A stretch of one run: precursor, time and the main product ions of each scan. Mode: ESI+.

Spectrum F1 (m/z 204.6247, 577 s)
193.1166 ... 100
131.0020 ... 50
184.1108 ... 18
149.0108 ... 12
167.0214 ... 11
109.0999 ... 6
95.0845 ... 4
194.1236 ... 4
88.9758 ... 4
130.9801 ... 3

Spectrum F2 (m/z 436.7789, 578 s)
367.1940 ... 100
436.7766 ... 62
368.1964 ... 26
184.0725 ... 15
85.0271 ... 9
434.2343 ... 8
169.0588 ... 7
163.0117 ... 7
381.2964 ... 6
389.1726 ... 6

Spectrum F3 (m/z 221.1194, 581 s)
221.1193 ... 100
131.0005 ... 25
149.0124 ... 11
167.0215 ... 8
201.1627 ... 6
130.0789 ... 5
166.0816 ... 5
79.0519 ... 5
175.0930 ... 4
105.0669 ... 4

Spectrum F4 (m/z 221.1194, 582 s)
221.1205 ... 100
131.0008 ... 55
149.0117 ... 29
215.0511 ... 16
175.0961 ... 15
132.0909 ... 10
191.1012 ... 10
151.0197 ... 9
163.0608 ... 9
116.0467 ... 9

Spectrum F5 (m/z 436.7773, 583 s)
367.1951 ... 100
436.7820 ... 29
368.1939 ... 17
166.0609 ... 8
430.9471 ... 6
295.1473 ... 5
86.0931 ... 5
383.1724 ... 5
209.0441 ... 5
95.0847 ... 5

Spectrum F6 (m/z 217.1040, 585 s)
217.1041 ... 100
206.1256 ... 35
131.0011 ... 24
197.1134 ... 17
149.0123 ... 9
109.1017 ... 9
81.0683 ... 9
215.1261 ... 8
193.9766 ... 6
132.0067 ... 6

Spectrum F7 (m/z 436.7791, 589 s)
367.1954 ... 100
436.7750 ... 35
368.1962 ... 21
435.1998 ... 17
109.1025 ... 11
86.0953 ... 9
184.0727 ... 8
119.0144 ... 7
233.9345 ... 7
247.0731 ... 7

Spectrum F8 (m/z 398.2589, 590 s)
398.2607 ... 100
343.1953 ... 23
209.1198 ... 22
131.0014 ... 8
344.1950 ... 6
379.2888 ... 5
361.2046 ... 5
117.0707 ... 5
287.2348 ... 4
181.1013 ... 4

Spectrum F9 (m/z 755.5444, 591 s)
401.2659 ... 100
377.2658 ... 29
402.2698 ... 24
386.2594 ... 9
378.2679 ... 7
184.0731 ... 7
575.3976 ... 5
209.1208 ... 5
398.2575 ... 4
575.8978 ... 3

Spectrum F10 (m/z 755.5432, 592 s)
401.2658 ... 100
377.2655 ... 31
402.2685 ... 25
184.0726 ... 22
378.2675 ... 5
398.7535 ... 4
398.2433 ... 3
403.2758 ... 3
575.8979 ... 3
735.5211 ... 2

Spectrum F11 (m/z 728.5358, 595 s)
377.2658 ... 100
378.2691 ... 17
374.2580 ... 14
551.3966 ... 9
551.8982 ... 7
374.7605 ... 6
319.1935 ... 2
552.3997 ... 2
337.2042 ... 2
375.2600 ... 2

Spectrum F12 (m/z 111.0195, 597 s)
88.0035 ... 100
97.0098 ... 76
87.0050 ... 52
79.0003 ... 18
100.0128 ... 14
83.9951 ... 11
97.9644 ... 10
96.0094 ... 9
99.0135 ... 9
106.0152 ... 9

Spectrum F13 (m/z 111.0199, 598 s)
88.0038 ... 100
97.0081 ... 44
79.0253 ... 16
106.0143 ... 15
100.0138 ... 14
101.0098 ... 12
95.9845 ... 11
93.0030 ... 10
109.0126 ... 10
78.9961 ... 9

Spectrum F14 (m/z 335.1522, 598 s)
335.1540 ... 100
333.1497 ... 66
225.0393 ... 51
281.0872 ... 25
167.0038 ... 23
199.0014 ... 20
185.0066 ... 20
283.1253 ... 19
176.9927 ... 19
186.9759 ... 19

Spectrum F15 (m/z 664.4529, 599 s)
523.4368 ... 100
664.4528 ... 75
524.4384 ... 34
184.0739 ... 29
241.1814 ... 10
339.2917 ... 9
228.1908 ... 7
661.4225 ... 6
185.1545 ... 5
525.4491 ... 4

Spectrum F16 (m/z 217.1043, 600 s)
217.1033 ... 100
206.1254 ... 15
197.1184 ... 14
81.0699 ... 9
211.2076 ... 7
149.0096 ... 7
159.0114 ... 6
200.1984 ... 5
130.9995 ... 5
184.9420 ... 5

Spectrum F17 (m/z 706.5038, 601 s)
184.0726 ... 100
706.5010 ... 49
184.0409 ... 3
185.0780 ... 3
704.4722 ... 3
86.0928 ... 2
125.0008 ... 2
427.2758 ... 2
703.4544 ... 1
365.2689 ... 1

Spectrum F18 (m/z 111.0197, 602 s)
97.0111 ... 100
88.0045 ... 74
100.0135 ... 65
78.9981 ... 45
98.0057 ... 33
96.0102 ... 26
87.0050 ... 18
99.0147 ... 17
94.0027 ... 15
79.9996 ... 13

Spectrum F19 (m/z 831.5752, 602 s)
184.0728 ... 100
427.2810 ... 17
185.0754 ... 5
428.2839 ... 4
124.9997 ... 3

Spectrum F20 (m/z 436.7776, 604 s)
367.1915 ... 100
436.7768 ... 46
368.1978 ... 34
184.0741 ... 12
385.2047 ... 9
337.1964 ... 8
125.0010 ... 8
163.0159 ... 8
86.0971 ... 7
240.1072 ... 6

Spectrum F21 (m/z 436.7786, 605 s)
367.1956 ... 100
436.7780 ... 41
368.1969 ... 23
323.2306 ... 10
86.0961 ... 10
369.2006 ... 8
434.2634 ... 6
359.2496 ... 6
124.9997 ... 6
316.1055 ... 5

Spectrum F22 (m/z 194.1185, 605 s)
194.1187 ... 100
138.1025 ... 10
139.1464 ... 9
150.9908 ... 9
178.9889 ... 9
106.9753 ... 8
187.9790 ... 8
97.0148 ... 7
89.0574 ... 7
148.0546 ... 7

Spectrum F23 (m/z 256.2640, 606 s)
256.2647 ... 100
220.1441 ... 10
102.0954 ... 8
162.0318 ... 5
173.9588 ... 5
186.1870 ... 5
185.9210 ... 5
239.1389 ... 5
171.0542 ... 5
233.8929 ... 5

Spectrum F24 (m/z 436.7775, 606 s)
367.1949 ... 100
436.7762 ... 30
368.1972 ... 28
323.2221 ... 9
184.0734 ... 9
179.0349 ... 6
359.2500 ... 5
369.2013 ... 5
366.1803 ... 4
308.0634 ... 4

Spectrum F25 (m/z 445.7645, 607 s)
86.0954 ... 100
383.1752 ... 56
184.0712 ... 55
124.9977 ... 46
140.9854 ... 45
193.0531 ... 44
181.0275 ... 36
443.2937 ... 34
198.9911 ... 33
191.0363 ... 32

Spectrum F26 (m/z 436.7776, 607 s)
367.1948 ... 100
436.7715 ... 35
368.1918 ... 20
367.1566 ... 11
163.0171 ... 8
323.2340 ... 7
371.1860 ... 6
339.2211 ... 6
86.0974 ... 5
164.9885 ... 5

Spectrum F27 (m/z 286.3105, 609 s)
286.3122 ... 100
184.1640 ... 11
220.8661 ... 10
213.8802 ... 10
284.3232 ... 10
148.0843 ... 9
77.0065 ... 9
210.9806 ... 9
113.0560 ... 8
261.8888 ... 8

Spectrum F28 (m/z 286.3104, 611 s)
286.3082 ... 100
113.0545 ... 11
85.1006 ... 10
284.3462 ... 8
231.0945 ... 7
214.9001 ... 5

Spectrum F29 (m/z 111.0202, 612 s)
97.0090 ... 100
88.0038 ... 91
106.0140 ... 27
87.0051 ... 26
83.9954 ... 19
101.0108 ... 15
100.0136 ... 15
78.9974 ... 12
109.0200 ... 7

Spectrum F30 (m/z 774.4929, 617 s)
774.4916 ... 100
184.0730 ... 59
615.4606 ... 55
277.1797 ... 40
772.5833 ... 26
137.0591 ... 24
633.4654 ... 18
616.4661 ... 18
339.2906 ... 15
249.1835 ... 13

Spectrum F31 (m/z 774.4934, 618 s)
774.4913 ... 100
184.0735 ... 81
277.1797 ... 53
615.4619 ... 51
772.5856 ... 34
137.0599 ... 21
633.4722 ... 17
616.4688 ... 17
339.2883 ... 16
351.2204 ... 12

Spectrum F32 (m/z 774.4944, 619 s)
774.4927 ... 100
184.0732 ... 88
772.5875 ... 60
277.1806 ... 28
615.4601 ... 26
137.0607 ... 13
633.4719 ... 13
616.4705 ... 11
339.2873 ... 9
351.2167 ... 7

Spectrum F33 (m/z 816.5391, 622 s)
184.0731 ... 100
816.5380 ... 50
185.0782 ... 7
814.5378 ... 3
125.0003 ... 2
379.2754 ... 2
339.2809 ... 1
799.5168 ... 1
813.6057 ... 1

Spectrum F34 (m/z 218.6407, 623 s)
217.1050 ... 100
207.1319 ... 74
131.0007 ... 49
149.0096 ... 43
198.1311 ... 20
149.1306 ... 13
96.0577 ... 12
178.0900 ... 12
99.0418 ... 10
81.0678 ... 9

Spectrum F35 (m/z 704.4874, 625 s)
184.0728 ... 100
704.4869 ... 46
185.0760 ... 7
124.9992 ... 6
702.4644 ... 4
345.2376 ... 2
104.1059 ... 2
184.0103 ... 2
398.7824 ... 1
701.4626 ... 1

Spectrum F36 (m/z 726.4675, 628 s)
726.4647 ... 100
543.4006 ... 50
667.3907 ... 38
184.0736 ... 22
544.4099 ... 21
376.2711 ... 17
379.2805 ... 16
321.2165 ... 15
546.9321 ... 14
668.4076 ... 12

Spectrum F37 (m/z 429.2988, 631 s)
429.2972 ... 100
427.3031 ... 10
427.2457 ... 6
249.1479 ... 4
376.2758 ... 4
376.7774 ... 3
385.7700 ... 3
163.1467 ... 2
413.2179 ... 2
252.1726 ... 2

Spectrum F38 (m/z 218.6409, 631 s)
217.1051 ... 100
207.1319 ... 81
198.1263 ... 22
131.0021 ... 13
149.0142 ... 8
109.1006 ... 5
81.0700 ... 5
216.1367 ... 4
135.1123 ... 3
203.1291 ... 3

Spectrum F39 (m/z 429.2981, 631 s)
429.2995 ... 100
427.3006 ... 17
427.2496 ... 15
376.2774 ... 6
111.1195 ... 6
395.3472 ... 6
81.0698 ... 5
249.1462 ... 5
369.7075 ... 5
427.3716 ... 5

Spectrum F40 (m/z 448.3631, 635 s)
448.3598 ... 100
184.0733 ... 15
227.0089 ... 15
141.9888 ... 13
267.2694 ... 13
177.0228 ... 13
282.1081 ... 12
272.9944 ... 11
421.3735 ... 11
345.1259 ... 11

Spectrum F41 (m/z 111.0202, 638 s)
78.9995 ... 100
88.0033 ... 81
97.0084 ... 73
100.0132 ... 59
98.0092 ... 36
109.0155 ... 31
93.0012 ... 20
111.0207 ... 19
97.9543 ... 13
91.0088 ... 12

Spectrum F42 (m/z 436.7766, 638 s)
367.1923 ... 100
436.7814 ... 70
368.2059 ... 31
369.1915 ... 23
184.0751 ... 17
163.0110 ... 15
351.1391 ... 13
368.2510 ... 12
335.1619 ... 12
136.9302 ... 11

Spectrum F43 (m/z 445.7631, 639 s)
184.0732 ... 100
211.0235 ... 61
382.1690 ... 56
385.1679 ... 52
86.0955 ... 47
387.1726 ... 46
359.2066 ... 45
443.2385 ... 43
185.0120 ... 43
179.0036 ... 42

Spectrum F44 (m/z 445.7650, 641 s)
184.0737 ... 100
163.0160 ... 72
165.0230 ... 42
86.0976 ... 40
197.0089 ... 31
382.1710 ... 30
243.0680 ... 29
167.0134 ... 28
385.1724 ... 27
251.0271 ... 25

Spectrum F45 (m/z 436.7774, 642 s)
367.1976 ... 100
436.7831 ... 72
368.1976 ... 46
163.0139 ... 16
227.0613 ... 9
188.0178 ... 8
267.1461 ... 7
385.2197 ... 7
346.7333 ... 6
418.0809 ... 6

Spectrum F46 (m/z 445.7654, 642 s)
184.0719 ... 100
382.1657 ... 35
216.0421 ... 23
400.2522 ... 22
259.0679 ... 21
284.8109 ... 21
95.0459 ... 20
129.1035 ... 20
251.0598 ... 20
397.6933 ... 20

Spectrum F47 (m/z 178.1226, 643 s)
178.1243 ... 100
119.0501 ... 13
152.9608 ... 6
137.0596 ... 5
137.9236 ... 4

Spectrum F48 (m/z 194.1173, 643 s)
194.1153 ... 100
172.8491 ... 14
135.0433 ... 10
102.9465 ... 8
79.0556 ... 6
157.8025 ... 5
134.0866 ... 5

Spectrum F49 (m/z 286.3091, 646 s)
286.3091 ... 100
231.2348 ... 20
258.1505 ... 17
261.8954 ... 15
138.1361 ... 14
201.1240 ... 14
149.0134 ... 13
269.1378 ... 13
235.8890 ... 13
211.8792 ... 11

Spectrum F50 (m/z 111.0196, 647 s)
97.0103 ... 100
88.0029 ... 92
100.0125 ... 73
78.9983 ... 51
109.0230 ... 45
106.0143 ... 32
89.0023 ... 22
99.0154 ... 20
88.0248 ... 17
91.0067 ... 17

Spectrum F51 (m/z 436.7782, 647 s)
367.1951 ... 100
436.7785 ... 73
184.0738 ... 31
367.1572 ... 16
163.0174 ... 12
368.2022 ... 11
197.9833 ... 10
159.0773 ... 10
237.1163 ... 9
399.9055 ... 9

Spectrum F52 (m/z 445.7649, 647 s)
184.0723 ... 100
198.9995 ... 74
86.0978 ... 50
261.0384 ... 48
382.1697 ... 43
445.7638 ... 40
156.0008 ... 37
189.0043 ... 36
385.1587 ... 36
279.0931 ... 34

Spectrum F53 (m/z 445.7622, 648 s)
184.0719 ... 100
382.1696 ... 54
243.0688 ... 46
155.0131 ... 39
163.0133 ... 37
237.0468 ... 36
385.1718 ... 34
273.1143 ... 33
385.1371 ... 33
443.3659 ... 29

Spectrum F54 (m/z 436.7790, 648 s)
367.1937 ... 100
368.2014 ... 47
213.0398 ... 9
218.1557 ... 9
291.0266 ... 9
424.8082 ... 9
183.0375 ... 8
289.2142 ... 8
240.0307 ... 8
323.2244 ... 8

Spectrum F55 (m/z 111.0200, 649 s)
97.0092 ... 100
100.0111 ... 56
78.9982 ... 54
88.0051 ... 54
79.9971 ... 22
89.0014 ... 13
92.9814 ... 12
93.0033 ... 12
109.0158 ... 10
93.1268 ... 9

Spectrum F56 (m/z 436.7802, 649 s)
367.1930 ... 100
436.7757 ... 39
368.1929 ... 37
389.1925 ... 20
184.0760 ... 19
251.0759 ... 16
376.6679 ... 16
270.2441 ... 15
355.2182 ... 15
376.7726 ... 15

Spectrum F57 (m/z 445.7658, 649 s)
189.0107 ... 100
382.1718 ... 79
163.0113 ... 75
359.0376 ... 74
184.0747 ... 69
211.0235 ... 67
405.7388 ... 62
411.7224 ... 62
321.9236 ... 61
181.0510 ... 59

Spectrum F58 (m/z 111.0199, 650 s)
88.0043 ... 100
100.0128 ... 37
97.0088 ... 32
106.0134 ... 27
78.9962 ... 25
109.0172 ... 24
103.8601 ... 17

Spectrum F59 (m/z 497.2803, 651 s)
497.2803 ... 100
441.2220 ... 17
184.0718 ... 10
442.2200 ... 5
479.3682 ... 4
230.8754 ... 3
244.9091 ... 3
314.0586 ... 3
365.1773 ... 2
309.1254 ... 2

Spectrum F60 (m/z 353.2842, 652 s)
353.2841 ... 100
351.2491 ... 17
331.2322 ... 10
351.2942 ... 9
351.1812 ... 9
313.1544 ... 7
349.1911 ... 7
224.0557 ... 6
153.0957 ... 6
85.9535 ... 5

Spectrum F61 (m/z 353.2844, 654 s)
353.2834 ... 100
351.2831 ... 26
351.2308 ... 17
240.0665 ... 14
288.9241 ... 9
95.0843 ... 7
176.8632 ... 7
282.2737 ... 6
191.0028 ... 6
315.1660 ... 6

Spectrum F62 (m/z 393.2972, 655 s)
393.2986 ... 100
372.2050 ... 29
349.1949 ... 25
184.9860 ... 14
354.1956 ... 12
331.1778 ... 11
373.2112 ... 10
174.9928 ... 10
391.2462 ... 9
153.0013 ... 9

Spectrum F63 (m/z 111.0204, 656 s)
97.0090 ... 100
88.0033 ... 63
109.0194 ... 36
100.0098 ... 25
78.9984 ... 22
101.0092 ... 22
83.9986 ... 14
97.9998 ... 14
91.0109 ... 13
89.0025 ... 11

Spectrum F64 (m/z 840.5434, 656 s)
184.0736 ... 100
836.6096 ... 51
185.0772 ... 26
840.5366 ... 21
837.6138 ... 19
186.0786 ... 13
781.4664 ... 9
657.4724 ... 8
124.9997 ... 6
838.6117 ... 5

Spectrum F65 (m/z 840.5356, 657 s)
184.0724 ... 100
836.6085 ... 36
840.5389 ... 21
185.0762 ... 21
781.4598 ... 12
657.4733 ... 10
186.0774 ... 9
837.6098 ... 8
658.4724 ... 5
838.5612 ... 4

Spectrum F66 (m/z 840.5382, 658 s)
184.0729 ... 100
836.6073 ... 32
840.5322 ... 28
185.0757 ... 25
657.4686 ... 17
837.6123 ... 15
781.4643 ... 13
186.0776 ... 8
125.0003 ... 5
658.4707 ... 4

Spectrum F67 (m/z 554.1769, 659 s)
371.1006 ... 100
223.0644 ... 86
355.0725 ... 49
225.0443 ... 42
372.1000 ... 29
207.0315 ... 26
299.0627 ... 25
281.0523 ... 23
285.0108 ... 19
373.0999 ... 16

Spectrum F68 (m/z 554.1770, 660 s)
371.1006 ... 100
223.0647 ... 58
355.0679 ... 51
225.0445 ... 49
285.0081 ... 36
299.0617 ... 33
372.0995 ... 32
207.0335 ... 26
373.1006 ... 24
281.0531 ... 23

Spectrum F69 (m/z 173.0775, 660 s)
173.0780 ... 100
151.9355 ... 10
149.9577 ... 8
131.0776 ... 7
91.9016 ... 6
128.1017 ... 6
155.1011 ... 6
128.0674 ... 5
148.9385 ... 5

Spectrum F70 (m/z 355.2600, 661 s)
355.2617 ... 100
353.2769 ... 10
75.0278 ... 6
353.1506 ... 5
296.8600 ... 5
85.0469 ... 4
196.8675 ... 4
214.0994 ... 4
353.1890 ... 4
338.2246 ... 4

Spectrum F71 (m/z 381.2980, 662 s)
381.2980 ... 100
339.1823 ... 32
357.1927 ... 15
341.1808 ... 10
174.9904 ... 8
359.1881 ... 8
379.2752 ... 7
189.0031 ... 7
199.0283 ... 6
340.1892 ... 6

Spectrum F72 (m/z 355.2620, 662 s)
355.2620 ... 100
353.2778 ... 60
331.3130 ... 15
313.2980 ... 14
164.8844 ... 10
253.1378 ... 10
76.0406 ... 8
120.9685 ... 8
137.0527 ... 7
346.3162 ... 7

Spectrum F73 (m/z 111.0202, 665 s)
97.0110 ... 100
88.0033 ... 95
78.9997 ... 64
106.0136 ... 48
109.0194 ... 42
111.0216 ... 40
98.0049 ... 34
91.0043 ... 25
91.0432 ... 23
87.0064 ... 19

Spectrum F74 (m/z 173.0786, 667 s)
173.0784 ... 100
154.9668 ... 11
114.0645 ... 7
151.9375 ... 5
150.9388 ... 5

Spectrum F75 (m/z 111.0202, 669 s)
97.0090 ... 100
100.0119 ... 74
109.0183 ... 45
79.0004 ... 39
93.0001 ... 32
83.9964 ... 24
88.0018 ... 24
98.0040 ... 23
106.0155 ... 19
111.0235 ... 19

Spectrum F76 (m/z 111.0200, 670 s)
88.0030 ... 100
97.0092 ... 100
100.0109 ... 76
106.0147 ... 69
109.0179 ... 61
83.9964 ... 35
98.0074 ... 25
79.0005 ... 19
88.9984 ... 18
84.9941 ... 13

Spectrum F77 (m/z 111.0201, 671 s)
88.0041 ... 100
97.0081 ... 95
79.0002 ... 74
100.0125 ... 64
98.0047 ... 46
89.0019 ... 30
96.9209 ... 13
109.0180 ... 12
94.0220 ... 11
111.0217 ... 11

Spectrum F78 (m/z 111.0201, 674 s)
88.0036 ... 100
78.9991 ... 86
98.0000 ... 86
97.0104 ... 85
89.0018 ... 60
101.0110 ... 60
83.9960 ... 46
109.0150 ... 39
111.0169 ... 30
89.9993 ... 26

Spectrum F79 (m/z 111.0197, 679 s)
88.0039 ... 100
100.0108 ... 50
109.0173 ... 48
97.0098 ... 45
89.0016 ... 32
98.0052 ... 27
101.0147 ... 23
111.0188 ... 18
78.9935 ... 17
90.0448 ... 16

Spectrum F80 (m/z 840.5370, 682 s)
184.0731 ... 100
840.5342 ... 66
657.4675 ... 49
836.6138 ... 32
781.4579 ... 30
658.4713 ... 16
837.6083 ... 12
185.0762 ... 11
782.4582 ... 10
838.5585 ... 10

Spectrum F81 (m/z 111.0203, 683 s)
88.0055 ... 100
98.0047 ... 71
100.0146 ... 42
89.0023 ... 28
106.0136 ... 27
97.0073 ... 26
78.9996 ... 17
98.9969 ... 17
83.9959 ... 16

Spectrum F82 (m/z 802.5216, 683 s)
184.0733 ... 100
277.1785 ... 19
802.5239 ... 18
615.4631 ... 15
661.5034 ... 11
616.4637 ... 7
800.5541 ... 6
137.0584 ... 6
185.0768 ... 4
231.1734 ... 4

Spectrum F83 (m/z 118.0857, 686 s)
118.0873 ... 100
106.5199 ... 15

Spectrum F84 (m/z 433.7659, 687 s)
184.0721 ... 100
86.0971 ... 88
163.0149 ... 60
361.1698 ... 59
174.9886 ... 50
235.1037 ... 36
223.0278 ... 35
211.0262 ... 33
213.0047 ... 32
207.0736 ... 28

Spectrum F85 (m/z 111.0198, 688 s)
97.0099 ... 100
88.0042 ... 90
78.9986 ... 62
109.0208 ... 28
100.0071 ... 23
111.0215 ... 23
87.0067 ... 15
91.0093 ... 14
97.9996 ... 14
99.9398 ... 12

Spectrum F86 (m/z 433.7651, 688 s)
184.0735 ... 100
361.1700 ... 88
86.0948 ... 52
199.0315 ... 49
213.0200 ... 36
124.9986 ... 35
362.1677 ... 30
163.0184 ... 24
179.0060 ... 21
164.9961 ... 19

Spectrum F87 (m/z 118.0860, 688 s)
118.0845 ... 100
116.9701 ... 19
118.1227 ... 9
117.9589 ... 4

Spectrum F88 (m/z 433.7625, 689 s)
361.1696 ... 100
184.0740 ... 56
185.0111 ... 38
191.0326 ... 34
431.3072 ... 32
189.0082 ... 29
197.0210 ... 29
183.9944 ... 28
263.0530 ... 28
86.0980 ... 28

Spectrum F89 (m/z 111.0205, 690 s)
88.0042 ... 100
97.0086 ... 69
97.9976 ... 16
100.0109 ... 16
79.0027 ... 15
109.0140 ... 13
85.0534 ... 12
98.0231 ... 11
106.0157 ... 10
89.0014 ... 7

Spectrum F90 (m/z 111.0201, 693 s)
97.0074 ... 100
88.0044 ... 76
78.9969 ... 26
100.0134 ... 26
107.0082 ... 26
93.9976 ... 22
97.9980 ... 19

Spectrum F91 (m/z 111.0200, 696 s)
88.0035 ... 100
100.0105 ... 42
97.0085 ... 34
101.0067 ... 30
78.9977 ... 26
106.0158 ... 19
89.0019 ... 17
83.9970 ... 16
109.1380 ... 15
99.9731 ... 8

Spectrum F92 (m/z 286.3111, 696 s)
286.3135 ... 100
261.8945 ... 24
85.0985 ... 19
217.0996 ... 18
264.8896 ... 12
158.9723 ... 11
220.8547 ... 11
230.8708 ... 9
243.8928 ... 9
284.3301 ... 9

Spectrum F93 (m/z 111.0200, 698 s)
88.0027 ... 100
83.9983 ... 68
97.0066 ... 68
78.9984 ... 35
100.0150 ... 34
109.0224 ... 31
101.0104 ... 30
89.0060 ... 23
98.0046 ... 21
91.0078 ... 18

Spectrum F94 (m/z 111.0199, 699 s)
88.0042 ... 100
97.0098 ... 30
78.9995 ... 29
100.0131 ... 27
109.0142 ... 17
106.0135 ... 14
101.9555 ... 12
88.9998 ... 8
101.0107 ... 8
84.9915 ... 7

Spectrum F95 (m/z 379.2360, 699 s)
251.0802 ... 100
308.1500 ... 95
379.2405 ... 91
309.1555 ... 16
225.0721 ... 13
224.0844 ... 11
223.0881 ... 8
307.1526 ... 8
237.1631 ... 7
340.1793 ... 7

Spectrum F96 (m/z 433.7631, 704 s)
361.1709 ... 100
184.0752 ... 83
363.1675 ... 81
155.9847 ... 49
211.0235 ... 40
362.1712 ... 39
163.0130 ... 37
407.2390 ... 35
267.0499 ... 33
185.0110 ... 28

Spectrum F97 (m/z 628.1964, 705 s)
371.1006 ... 100
355.0710 ... 68
223.0635 ... 62
299.0618 ... 40
207.0319 ... 34
372.1017 ... 30
225.0432 ... 30
285.0106 ... 23
356.0748 ... 21
373.0963 ... 21

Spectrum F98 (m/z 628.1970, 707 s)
371.1006 ... 100
355.0727 ... 53
373.0978 ... 44
299.0621 ... 43
223.0634 ... 37
445.1286 ... 35
297.0833 ... 33
207.0334 ... 29
372.0991 ... 28
225.0448 ... 28

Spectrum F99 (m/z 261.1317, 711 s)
261.1295 ... 100
131.1304 ... 12
259.1226 ... 12
129.8355 ... 11
157.1447 ... 10
164.0794 ... 10
247.0990 ... 9
130.9974 ... 7
87.0473 ... 7
206.1190 ... 6

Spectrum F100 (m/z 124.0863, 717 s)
124.0861 ... 100
124.0391 ... 51
123.0548 ... 36
123.0911 ... 16
123.9646 ... 2
123.8475 ... 1

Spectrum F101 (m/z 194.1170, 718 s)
194.1197 ... 100
107.0678 ... 12
135.0455 ... 11
89.0559 ... 7
177.1068 ... 4

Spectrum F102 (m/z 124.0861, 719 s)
124.0859 ... 100
78.0328 ... 3

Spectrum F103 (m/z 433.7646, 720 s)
431.3126 ... 100
184.0722 ... 36
361.1660 ... 25
86.0929 ... 17
163.0160 ... 16
179.0044 ... 11
261.1176 ... 10
431.2437 ... 9
199.0082 ... 8
223.0230 ... 8

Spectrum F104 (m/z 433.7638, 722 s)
431.3130 ... 100
181.0327 ... 18
184.0725 ... 16
169.0123 ... 15
361.1676 ... 15
277.0715 ... 13
363.2545 ... 13
193.0208 ... 11
167.0112 ... 11
265.0882 ... 10

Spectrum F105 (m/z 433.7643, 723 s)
184.0733 ... 100
431.3203 ... 63
163.0115 ... 27
86.0960 ... 26
361.1669 ... 26
363.1569 ... 20
358.1710 ... 20
223.0247 ... 19
125.0008 ... 18
176.9825 ... 17

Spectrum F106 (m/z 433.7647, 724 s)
361.1674 ... 100
185.0086 ... 43
431.3113 ... 42
358.1738 ... 32
167.0147 ... 30
292.1035 ... 30
163.0120 ... 28
171.0337 ... 24
193.0096 ... 22
195.0276 ... 22

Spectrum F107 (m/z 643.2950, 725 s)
643.2928 ... 100
640.5344 ... 8
89.0573 ... 6
566.2640 ... 5
109.0640 ... 5
335.1778 ... 5
573.7087 ... 5
375.1644 ... 5
623.3132 ... 5
177.1090 ... 4

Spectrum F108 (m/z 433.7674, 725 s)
361.1696 ... 100
86.0967 ... 95
163.0129 ... 91
193.0520 ... 74
191.0326 ... 59
184.0748 ... 50
225.0371 ... 49
279.0747 ... 46
197.0079 ... 45
215.0023 ... 45

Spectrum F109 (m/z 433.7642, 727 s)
361.1703 ... 100
223.0290 ... 36
86.0956 ... 31
191.0036 ... 30
251.0505 ... 24
263.0602 ... 23
184.0722 ... 22
163.0182 ... 22
185.0108 ... 21
157.0168 ... 20

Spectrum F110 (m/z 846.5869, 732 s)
184.0733 ... 100
846.5848 ... 57
844.5560 ... 18
185.0765 ... 9
782.5617 ... 8
785.4819 ... 7
723.4993 ... 5
662.4816 ... 4
843.5530 ... 4
124.9982 ... 4

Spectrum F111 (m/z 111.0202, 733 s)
97.0079 ... 100
100.0109 ... 65
88.0037 ... 62
78.9983 ... 35
98.0065 ... 25
106.0144 ... 22
91.9875 ... 16
109.0214 ... 15
91.0033 ... 13
77.9579 ... 7

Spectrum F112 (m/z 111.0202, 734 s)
98.0060 ... 100
97.0104 ... 88
88.0042 ... 50
79.0001 ... 40
100.0153 ... 39
106.0154 ... 32
93.9984 ... 24
111.0242 ... 17
88.9993 ... 13

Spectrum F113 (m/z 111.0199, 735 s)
88.0030 ... 100
97.0086 ... 86
78.9998 ... 83
100.0136 ... 49
109.0177 ... 22
98.0059 ... 21
101.0127 ... 21
89.0019 ... 19
102.9550 ... 15
88.0890 ... 9

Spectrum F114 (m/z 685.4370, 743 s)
184.0728 ... 100
685.4351 ... 91
185.0768 ... 7
250.2549 ... 4
183.9955 ... 4
264.2728 ... 3
235.1533 ... 3
545.4733 ... 3
683.5878 ... 3
124.9969 ... 2

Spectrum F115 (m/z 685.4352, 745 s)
184.0727 ... 100
685.4333 ... 84
371.1002 ... 7
445.1189 ... 6
223.0663 ... 5
87.0471 ... 4
355.0625 ... 4
429.0871 ... 4
447.1103 ... 4
281.0499 ... 3

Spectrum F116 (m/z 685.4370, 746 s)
685.4335 ... 100
184.0721 ... 88
440.2075 ... 7
683.4864 ... 5
371.1042 ... 4
154.1054 ... 3
417.8152 ... 3
683.6230 ... 3
447.0828 ... 3
666.4168 ... 3

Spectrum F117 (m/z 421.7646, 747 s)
337.1696 ... 100
189.0070 ... 54
251.0793 ... 34
339.1691 ... 32
184.0732 ... 25
334.1727 ... 21
338.1837 ... 21
140.9846 ... 20
239.0583 ... 19
125.0007 ... 19

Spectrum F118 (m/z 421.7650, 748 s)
337.1623 ... 100
184.0742 ... 62
421.7675 ... 55
163.0174 ... 54
201.0036 ... 49
184.9886 ... 42
334.1780 ... 35
251.0827 ... 33
339.1977 ... 30
165.0241 ... 27

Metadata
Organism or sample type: Mus musculus
MS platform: maXis
Run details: health: autism spectrum disorder model
Study: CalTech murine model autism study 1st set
